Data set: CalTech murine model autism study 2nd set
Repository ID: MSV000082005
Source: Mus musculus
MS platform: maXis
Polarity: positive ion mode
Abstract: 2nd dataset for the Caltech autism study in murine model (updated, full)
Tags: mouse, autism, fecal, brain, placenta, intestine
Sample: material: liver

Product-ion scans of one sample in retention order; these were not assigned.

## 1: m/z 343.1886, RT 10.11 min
- intense: 343.1933
- moderate: 341.2650, 341.2286, 341.1955, 323.6706, 301.2375, 267.9458, 265.0317, 209.0951
- faint: 341.1721, 303.2687, 301.1321, 292.1054, 271.0316, 218.9255, 205.0676, 185.0938

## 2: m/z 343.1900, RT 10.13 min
- intense: 343.1939
- moderate: 341.2419, 313.1608, 305.2480, 302.0729, 296.6807, 287.2374, 284.8196, 266.9658, 263.1364, 247.2440, 247.1041, 242.0715, 241.0735, 231.0905, 202.9031, 185.9973, 169.0544, 153.1210, 139.1124, 137.1318, 98.0659, 93.0714, 79.0532, 77.0094
- faint: 311.1674, 283.2585, 234.1141

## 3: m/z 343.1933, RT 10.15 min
- intense: 343.1942
- moderate: 341.2624, 341.2217, 306.2605, 287.2457, 271.9462, 250.0807, 235.1733, 221.1565, 214.0773, 207.1350, 195.0694, 189.1612, 189.0425, 183.0304, 181.0477, 163.0768, 145.1032, 137.1341
- faint: 341.1666, 307.2679, 305.2494, 299.1624, 263.2426, 227.0418, 203.1516, 137.0996, 95.0833

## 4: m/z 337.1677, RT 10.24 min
- intense: 337.1664
- moderate: 266.0803, 241.0630, 239.0676, 225.0442, 224.9657, 223.1030, 213.0130, 209.0134, 208.0449, 207.0679, 203.0215, 201.0060, 199.0050, 193.0005, 189.0068, 185.0119, 183.0326, 174.9908, 171.0329, 170.9901, 164.9996, 154.9989, 152.9919, 144.9959, 140.9885
- faint: 169.0170, 155.0537

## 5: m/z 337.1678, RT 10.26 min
- intense: 337.1668, 189.0077, 174.9906
- moderate: 335.2658, 319.1966, 317.1864, 271.0880, 259.0593, 240.0699, 235.0206, 227.0253, 217.0057, 215.0371, 213.0468, 210.0439, 199.0243, 199.0004, 185.0160, 179.0221, 171.0345, 170.9934, 170.1606, 169.0207, 154.9950, 151.0034, 143.0022, 127.0497, 116.9852

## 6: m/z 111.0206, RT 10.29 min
- intense: 111.0240, 100.0107, 97.0103, 88.0049
- moderate: 106.0033, 102.9566, 90.9480, 88.9995, 88.0239

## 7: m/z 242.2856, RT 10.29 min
- intense: 242.2820
- moderate: 205.1974, 174.8988, 159.0494, 107.0779, 86.1020, 85.1011

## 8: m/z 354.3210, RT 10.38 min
- intense: 354.3210, 332.3062, 331.3069, 131.0850, 117.0725
- moderate: 352.2224, 350.3106, 349.3147, 336.2863, 334.2969, 333.2987, 331.9162, 313.2956, 308.9457, 289.2518, 285.2685, 275.2788, 265.1828, 219.1770, 214.0233, 167.1076, 147.0897, 141.1645, 111.1155, 93.0340, 77.0051

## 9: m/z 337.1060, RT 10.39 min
- intense: 337.1041
- moderate: 318.1060, 300.9346, 300.0825, 278.1768, 253.0372, 249.1799, 240.0683, 184.8932, 179.0932, 174.9863, 174.8590, 163.1456, 140.9883, 133.0698, 95.0834, 83.0794, 80.9466

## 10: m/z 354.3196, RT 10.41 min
- intense: 354.3210, 331.3024, 77.0048, 75.0268
- moderate: 352.3605, 336.3010, 332.2955, 323.9181, 318.0476, 313.2529, 293.3188, 290.9153, 287.3084, 284.9650, 279.1486, 271.2559, 245.1879, 235.2047, 212.2404, 202.0660, 159.1192, 128.0939, 118.0712, 117.0710, 99.0625, 91.0574
- faint: 313.2924

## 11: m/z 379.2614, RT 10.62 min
- intense: 377.2022, 377.1687, 376.0112, 361.2025, 337.1285, 319.2158, 311.0154, 293.0509, 291.2821, 279.0015, 273.8409, 260.9963, 231.1476, 206.8197, 169.0141, 162.9073, 107.0812

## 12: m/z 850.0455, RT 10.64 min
- intense: 850.0512, 850.0391, 808.9989, 807.9932, 551.4492, 331.2155, 313.2024
- moderate: 847.5402, 846.5691, 810.0081, 731.0109, 702.7075, 695.9933, 655.9766, 553.2610, 552.4337, 544.4162, 503.2770, 391.9286, 366.9878, 332.2003, 319.9224, 295.1932, 258.0256, 245.9440, 224.1591, 176.9994, 87.0353

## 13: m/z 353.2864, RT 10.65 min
- intense: 353.2903, 331.3040
- moderate: 351.2520, 351.2210, 313.2927, 311.0995, 310.0768, 254.9078, 225.1026, 111.0645, 75.0252
- faint: 331.2118, 324.1625, 315.1581, 311.2842, 311.1763, 306.8363, 296.8501, 268.2653, 216.9304, 199.0323, 189.0092, 179.0636, 162.9675, 149.1036, 125.1333, 107.0087, 85.0994

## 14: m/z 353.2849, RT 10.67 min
- intense: 353.2858, 331.3030
- moderate: 351.2852, 351.2440, 332.3002, 331.2090, 313.3041, 269.1097, 181.0011, 140.9817, 109.1007
- faint: 349.3023, 332.2268, 331.1731, 328.9363, 327.1575, 314.2887, 312.7382, 288.7944, 284.8063, 266.8645, 253.2881, 220.0850, 203.0239, 192.0298, 189.0083, 117.0686, 99.1128

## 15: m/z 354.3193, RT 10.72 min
- intense: 354.3199, 332.2987, 331.3074, 313.2924
- moderate: 352.4186, 349.3164, 338.3243, 335.2967, 322.2644, 315.1219, 314.2418, 303.2753, 293.8034, 283.0032, 268.2632, 249.0279, 231.9200, 184.9501, 153.0938, 145.1018, 117.0748, 113.0748, 105.0347, 101.0382, 95.0824, 95.0164, 94.9954, 77.0046

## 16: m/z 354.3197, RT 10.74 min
- intense: 354.3173, 331.3040, 313.2918
- moderate: 351.2910, 348.8066, 332.8882, 332.3201, 330.2880, 313.0885, 312.0539, 296.2623, 247.2131, 245.2309, 173.0268, 165.1659, 148.0754, 147.0833, 141.1074, 139.1489, 118.9196, 99.0542, 97.0457, 95.0153, 89.0413, 79.0103, 77.0288, 77.0059, 75.0258

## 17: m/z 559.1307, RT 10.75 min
- intense: 559.1281
- moderate: 373.1028, 358.0688, 357.0715, 281.0507, 225.0586, 185.1220
- faint: 555.0403, 505.1160, 407.8932, 375.0888, 371.1058, 310.1210, 301.0587, 300.0526, 299.0630, 287.0046, 283.0445, 227.0483, 227.0277, 226.0683, 226.0449, 223.0632, 209.0349, 203.1196, 200.8669, 153.1657, 131.0030

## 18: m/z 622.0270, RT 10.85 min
- intense: 622.0291
- moderate: 619.3616, 558.0276, 477.9929
- faint: 620.3685, 619.5376, 618.5467, 540.0061, 475.9955, 393.9719, 391.9794, 331.9546, 329.9655, 311.9523, 292.2673, 288.9301, 287.9413, 274.9336, 269.9368, 265.9504, 245.9386, 233.1761, 204.1549, 185.9455, 180.9770, 175.1332, 166.1266, 117.0915

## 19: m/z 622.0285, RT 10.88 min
- intense: 622.0296
- moderate: 619.3716, 540.0092, 475.9966, 204.9711, 175.1325
- faint: 539.9706, 493.7643, 477.9938, 455.9787, 393.9726, 351.9597, 349.9704, 329.9612, 302.1976, 287.9479, 286.9464, 274.9262, 263.9518, 247.9312, 245.9412, 243.9407, 211.9615, 211.9178, 205.0082, 117.0903, 115.0748, 100.0829

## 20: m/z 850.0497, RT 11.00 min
- intense: 850.0559, 808.0003
- moderate: 809.0115, 807.8768, 807.7750, 742.9990, 604.0121, 563.9628, 518.7865, 498.8040, 494.2333, 476.0387, 471.9492, 429.7966, 276.2031, 244.9296, 232.0231, 140.9600
- faint: 713.8404, 675.9878, 635.9850, 588.2705, 506.3501, 445.8926, 359.9431, 317.9271, 273.1283, 227.9281

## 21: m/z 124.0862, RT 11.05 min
- intense: 124.0860
- moderate: 115.9616

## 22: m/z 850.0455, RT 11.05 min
- intense: 850.0484, 807.9980
- moderate: 809.0125, 739.8754, 675.9666, 551.7856, 543.9437, 525.3701, 523.9588, 378.2638, 343.7673, 229.1518, 204.1552, 195.1535, 183.0211, 175.1356
- faint: 846.4017, 644.3887, 524.6588, 491.0368, 437.8804, 309.9756, 275.9891, 203.1227, 186.9431, 184.0773, 88.0481, 86.0330

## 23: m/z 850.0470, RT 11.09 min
- intense: 850.0562, 808.0015
- moderate: 811.0192, 809.0007, 808.2053, 806.2610, 805.5442, 758.5697, 695.8557, 675.9750, 656.9974, 564.9727, 429.9427, 396.7243, 388.9862, 359.0253, 307.9654, 264.9317, 245.9408, 241.1148, 175.1293, 117.9606, 117.0912, 108.0865, 104.9914
- faint: 753.4569, 384.2401, 164.9299

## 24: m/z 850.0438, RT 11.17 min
- intense: 850.0493, 808.9930, 807.9967
- moderate: 810.0084, 741.5187, 727.4584, 712.2056, 684.1049, 676.9797, 675.9729, 675.9194, 670.1941, 666.8127, 662.7491, 655.9621, 544.2834, 543.9509, 523.9346, 442.1013, 394.7274, 339.9418, 308.7814, 234.9631, 231.1614, 215.1551, 187.9408, 178.9987, 164.9618

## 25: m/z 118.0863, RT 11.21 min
- intense: 118.0851
- faint: 94.9411

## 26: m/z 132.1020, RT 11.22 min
- intense: 132.0998, 121.9675, 115.9632, 111.0175, 100.0140, 98.0061, 86.0947
- moderate: 116.9682, 97.0102, 88.0738

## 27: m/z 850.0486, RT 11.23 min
- intense: 850.0493, 807.9955
- moderate: 847.4229, 846.6091, 829.5102, 809.0201, 808.0798, 807.8575, 737.1884, 693.9908, 675.9817, 611.3883, 589.8002, 557.9431, 544.7546, 543.9631, 468.0578, 459.0252, 409.9982, 339.9320, 272.0678, 261.1741, 245.9339, 233.9094, 175.9891, 175.1329, 111.1213, 87.0451

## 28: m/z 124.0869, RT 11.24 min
- intense: 124.0856
- moderate: 116.9721

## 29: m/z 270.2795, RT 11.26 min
- intense: 137.0462, 134.9950, 123.0827, 82.9465

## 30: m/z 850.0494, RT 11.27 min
- intense: 809.0040, 807.9973
- moderate: 850.0382, 846.6002, 842.3989, 807.8907, 725.9448, 697.0211, 693.9832, 675.9766, 575.3470, 563.9733, 543.9601, 525.8539, 523.9512, 515.4358, 449.9553, 431.9581, 396.9755, 390.0094, 370.7507, 317.9925, 299.9278, 291.2186, 229.9184, 227.9254, 201.0882, 175.9915

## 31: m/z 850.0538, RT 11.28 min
- intense: 850.0612, 809.0052, 807.9970, 675.9808
- moderate: 847.5234, 808.6268, 808.1729, 793.1956, 781.3685, 656.9803, 651.8424, 563.9781, 523.9575, 480.2447, 470.9525, 319.9403, 317.9332, 291.9433, 289.0077, 262.9955, 259.1790, 254.9704, 248.9174, 246.9186, 236.9581, 195.1470, 181.9526, 172.1003

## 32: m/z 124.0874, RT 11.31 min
- intense: 124.0869
- moderate: 115.9617

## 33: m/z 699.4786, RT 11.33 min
- intense: 699.4828
- moderate: 697.5084, 697.0138
- faint: 692.5519, 689.4870, 687.0198, 678.9093, 675.8666, 650.9168, 649.4131, 622.7875, 620.5753, 430.2940, 411.0268, 291.2310, 271.1481, 233.1733, 215.1477, 214.9201, 193.0824, 186.1244, 175.1335, 174.9931, 159.1280, 157.1233, 124.1179, 117.0891, 81.0333

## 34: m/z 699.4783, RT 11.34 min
- intense: 699.4802
- moderate: 697.0051
- faint: 697.5087, 696.8104, 695.3958, 689.0195, 685.2813, 681.7183, 647.2742, 643.9583, 641.4440, 619.0308, 605.8992, 584.5487, 564.8083, 560.5333, 389.7513, 370.2540, 349.2527, 302.2095, 273.1881, 252.7350, 234.1704, 233.1682, 215.1472, 175.1328, 117.0900, 82.9444

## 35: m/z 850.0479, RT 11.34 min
- intense: 850.0432, 808.9972, 808.0018
- moderate: 828.0679, 827.0959, 809.9947, 807.8389, 792.0875, 695.9341, 675.9659, 649.0129, 608.6147, 584.9839, 530.9993, 485.3364, 457.8627, 431.9480, 360.7323, 344.9973, 287.0432, 254.9716, 249.0939, 247.9031, 245.9344, 245.8097, 239.0949, 206.9904, 126.0898

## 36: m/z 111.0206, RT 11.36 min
- intense: 106.0123, 103.9924, 100.0136, 97.0101, 88.0043, 78.9991
- moderate: 100.1364, 87.9346

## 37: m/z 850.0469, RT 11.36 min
- intense: 850.0433, 807.9979
- moderate: 847.5894, 810.0256, 809.0123, 735.5264, 697.1971, 675.9223, 635.9607, 610.8358, 572.2017, 563.9676, 543.9554, 471.9635, 464.7347, 362.4238, 359.9492, 350.2632, 332.0361, 301.7021, 299.9276, 248.9328, 215.9473, 168.9614, 165.9413, 149.9988, 115.0729, 101.0568

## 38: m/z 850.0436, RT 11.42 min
- intense: 850.0439, 807.9930, 675.9736
- moderate: 832.5641, 817.6352, 812.8774, 809.4050, 809.0801, 809.0090, 808.9644, 808.0599, 691.4757, 680.6324, 605.6552, 595.6700, 411.9378, 404.0270, 388.9737, 348.9740, 343.7765, 338.2054, 323.0901, 320.2162, 288.8699, 245.9376, 209.9452, 204.1398, 195.1523

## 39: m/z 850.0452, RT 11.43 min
- intense: 850.0464, 809.0103, 808.0005
- moderate: 812.6748, 808.5938, 790.9628, 766.6422, 692.5499, 676.0128, 675.9565, 655.9961, 559.4972, 452.9562, 451.9536, 418.7842, 409.2949, 388.1581, 324.9374, 313.7301, 305.0909, 269.9351, 267.0369, 259.1699, 228.9367, 220.9848, 166.9842, 147.9904, 108.0877

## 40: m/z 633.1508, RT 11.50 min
- intense: 633.1516
- moderate: 373.0996, 372.0999, 371.0993, 357.0647, 285.0021, 225.0541, 223.0625
- faint: 631.3943, 447.1102, 445.1111, 431.0651, 393.0823, 382.9450, 375.1002, 356.0750, 355.0718, 301.0614, 299.0679, 286.8460, 286.0132, 269.0070, 267.9977, 240.2491, 233.1681, 227.0436, 173.1328, 169.1010

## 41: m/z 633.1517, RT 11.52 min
- intense: 633.1525
- moderate: 374.1060, 373.0974, 372.1010, 371.0985, 361.0340, 357.0624, 300.0665, 299.0609, 285.0121, 225.0414, 223.0677
- faint: 447.1191, 375.0933, 362.0263, 359.0673, 358.0677, 356.0699, 355.0624, 301.0661, 288.0109, 286.0128, 227.0433, 226.0612, 225.0657, 224.0271, 167.0576, 88.0470

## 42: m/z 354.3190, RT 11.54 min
- intense: 354.3232, 331.3044, 313.2904
- moderate: 352.0347, 349.1526, 333.3016, 333.2715, 332.3230, 332.2943, 314.3036, 313.7265, 271.2454, 230.2085, 223.1240, 214.2061, 147.0852, 131.0896, 121.0675, 118.0794, 117.0718, 113.0263, 111.0632, 95.0160, 85.0798, 85.0459
- faint: 332.9256, 295.2837, 127.0965

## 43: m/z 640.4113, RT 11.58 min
- intense: 640.4099, 87.0440
- moderate: 638.4212, 637.9388
- faint: 638.8565, 618.8871, 618.6056, 617.4059, 617.3580, 617.3072, 598.8965, 574.7142, 446.6991, 432.9502, 345.7368, 307.2560, 258.1642, 255.1655, 234.1776, 229.1639, 226.1150, 213.0146, 171.0159, 155.0194, 118.0936, 107.0665

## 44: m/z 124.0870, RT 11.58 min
- intense: 124.0895
- moderate: 83.0626, 82.0252

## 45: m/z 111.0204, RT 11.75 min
- intense: 106.0134, 97.0107, 88.0044
- moderate: 111.0218, 107.0121

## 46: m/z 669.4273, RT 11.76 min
- intense: 669.4325
- moderate: 667.4486, 666.9489, 87.0435
- faint: 667.8104, 667.1113, 666.7633, 659.6014, 647.4000, 646.9182, 646.4252, 646.3555, 531.5208, 496.1462, 475.2936, 449.1472, 323.2941, 305.0800, 301.2201, 301.1628, 300.1535, 295.0922, 287.6913, 284.8154, 279.1682, 229.1440, 139.0743, 117.0775

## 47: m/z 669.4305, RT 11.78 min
- intense: 669.4343
- moderate: 667.4474, 666.9504, 87.0453
- faint: 667.7720, 667.1165, 666.7604, 647.3986, 646.9348, 646.4205, 461.3095, 371.2501, 282.7754, 261.1673, 242.8501, 239.9938, 233.1740, 229.0240, 219.0273, 203.1285, 200.1254, 117.0891, 89.0442, 88.0503, 80.9481

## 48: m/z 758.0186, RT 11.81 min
- intense: 758.0219
- moderate: 756.4989, 755.5459, 755.0615
- faint: 756.0394, 747.5462, 727.5221, 693.8704, 677.4499, 641.9621, 622.4229, 559.5151, 505.3469, 474.3134, 448.3078, 420.9866, 417.2578, 361.1905, 287.8375, 260.9616, 244.1628, 226.9551, 208.8914, 186.1285, 184.0722, 175.1335, 154.0010, 117.0931

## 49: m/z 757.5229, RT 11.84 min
- intense: 757.5232
- moderate: 755.5388, 755.3875, 755.0398, 117.0920
- faint: 755.9105, 754.9651, 754.0654, 746.5445, 679.4781, 670.4330, 559.5186, 541.6441, 473.3162, 421.7981, 371.0704, 369.7632, 313.1964, 307.2126, 291.2198, 287.0378, 252.9702, 205.0369, 176.9992, 175.1313, 173.9962, 133.0846

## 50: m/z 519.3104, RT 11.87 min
- intense: 519.3112
- moderate: 516.3589, 384.1755, 383.1784, 329.1334, 314.1157
- faint: 517.3462, 508.1266, 503.7340, 476.2313, 475.5094, 475.4072, 403.2511, 400.6812, 386.1696, 374.2950, 367.1649, 325.1112, 314.0670, 311.1328, 295.1107, 267.0647, 250.0586, 238.0903, 225.9856, 214.1685, 172.0940, 146.9368

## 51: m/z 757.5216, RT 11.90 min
- intense: 757.5187
- moderate: 755.5427, 755.0455
- faint: 755.8995, 755.4609, 754.5068, 754.0679, 754.0452, 671.6538, 669.4304, 668.8072, 626.1742, 572.5296, 563.4028, 560.5292, 557.0415, 514.7877, 505.3422, 489.7320, 447.2894, 446.6735, 442.3137, 396.2063, 367.7927, 361.8142, 256.1826, 241.1706, 115.0776
